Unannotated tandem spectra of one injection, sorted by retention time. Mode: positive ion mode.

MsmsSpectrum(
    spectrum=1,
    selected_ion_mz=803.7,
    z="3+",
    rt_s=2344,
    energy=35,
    msms=[
    (1118.4, 358),
    (1073.9, 592),
    (1073.1, 399),
    (1046.7, 269),
    (1045.7, 489),
    (980.4, 302),
    (858.2, 238),
    (716.1, 1000),
    (682.5, 529),
    (553.4, 269)
]
)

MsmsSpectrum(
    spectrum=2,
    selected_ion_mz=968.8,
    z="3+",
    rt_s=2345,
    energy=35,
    msms=[
    (1418.6, 343),
    (1215.6, 443),
    (1157.6, 540),
    (951.6, 416),
    (950.6, 1000),
    (947.2, 280),
    (946.4, 500),
    (937.5, 367),
    (911.5, 243),
    (744.1, 532)
]
)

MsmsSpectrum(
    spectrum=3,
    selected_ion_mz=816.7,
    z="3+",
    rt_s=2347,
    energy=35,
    msms=[
    (1103.9, 144),
    (1047.4, 256),
    (997.8, 1000),
    (941.6, 214),
    (941.0, 429),
    (932.3, 87),
    (876.7, 317),
    (776.6, 438),
    (718.9, 109),
    (661.9, 158)
]
)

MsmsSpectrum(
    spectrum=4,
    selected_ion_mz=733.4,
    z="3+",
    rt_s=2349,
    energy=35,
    msms=[
    (979.3, 826),
    (978.6, 1000),
    (922.8, 651),
    (922.1, 835),
    (865.2, 300),
    (807.7, 495),
    (722.4, 437),
    (716.3, 384),
    (715.5, 195),
    (695.6, 260)
]
)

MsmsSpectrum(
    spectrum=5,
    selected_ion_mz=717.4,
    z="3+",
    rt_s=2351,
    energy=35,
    msms=[
    (957.7, 119),
    (956.9, 1000),
    (948.3, 107),
    (899.8, 287),
    (843.7, 79),
    (843.0, 106),
    (779.2, 113),
    (778.5, 141),
    (700.0, 208),
    (684.1, 123)
]
)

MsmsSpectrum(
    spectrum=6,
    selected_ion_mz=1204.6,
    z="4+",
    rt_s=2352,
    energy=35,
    msms=[
    (1611.6, 278),
    (1563.0, 378),
    (1562.2, 403),
    (1536.0, 1000),
    (1535.3, 662),
    (1462.1, 318),
    (1443.5, 336),
    (1405.5, 258),
    (1186.7, 223),
    (1172.4, 406)
]
)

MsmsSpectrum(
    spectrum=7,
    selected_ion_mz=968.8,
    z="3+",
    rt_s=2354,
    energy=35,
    msms=[
    (1418.7, 393),
    (1157.6, 252),
    (952.5, 259),
    (951.5, 516),
    (950.7, 1000),
    (946.8, 311),
    (937.5, 527),
    (928.7, 288),
    (744.0, 513),
    (550.4, 259)
]
)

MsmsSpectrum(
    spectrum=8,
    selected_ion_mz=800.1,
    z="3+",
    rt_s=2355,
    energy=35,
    msms=[
    (1004.5, 663),
    (931.2, 800),
    (888.1, 553),
    (887.5, 594),
    (754.4, 580),
    (743.5, 532),
    (710.6, 592),
    (625.4, 1000),
    (538.4, 492),
    (391.3, 474)
]
)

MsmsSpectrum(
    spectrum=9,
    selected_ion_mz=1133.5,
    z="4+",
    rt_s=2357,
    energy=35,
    msms=[
    (1670.6, 360),
    (1669.7, 447),
    (1440.8, 1000),
    (1348.2, 292),
    (1314.3, 249),
    (1237.5, 217),
    (1113.6, 419),
    (1102.0, 209),
    (1080.7, 305),
    (1076.4, 253)
]
)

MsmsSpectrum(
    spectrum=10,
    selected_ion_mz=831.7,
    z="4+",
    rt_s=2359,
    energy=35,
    msms=[
    (1284.0, 252),
    (1069.2, 230),
    (1058.4, 441),
    (1001.8, 918),
    (944.6, 207),
    (818.7, 1000),
    (816.3, 323),
    (814.1, 222),
    (773.2, 389),
    (758.5, 366)
]
)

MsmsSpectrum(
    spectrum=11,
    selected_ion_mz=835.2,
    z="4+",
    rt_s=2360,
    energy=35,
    msms=[
    (1291.0, 380),
    (1008.9, 820),
    (855.2, 286),
    (822.2, 1000),
    (817.7, 273),
    (803.1, 526),
    (780.3, 606),
    (765.3, 964),
    (759.5, 496),
    (758.5, 623)
]
)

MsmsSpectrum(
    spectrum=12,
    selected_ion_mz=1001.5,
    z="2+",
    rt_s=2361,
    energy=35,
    msms=[
    (1187.8, 784),
    (1045.7, 1000),
    (944.8, 563),
    (944.1, 993),
    (932.6, 950),
    (886.7, 910),
    (845.6, 468),
    (830.2, 419),
    (829.5, 934),
    (758.5, 443)
]
)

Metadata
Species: Homo sapiens
MS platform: Thermo LTQ XL
Material: sweat
Method: gel loaded with 2ug_Protein
Treatment: exercise on treadmill
Fraction: gel slice D
Sample: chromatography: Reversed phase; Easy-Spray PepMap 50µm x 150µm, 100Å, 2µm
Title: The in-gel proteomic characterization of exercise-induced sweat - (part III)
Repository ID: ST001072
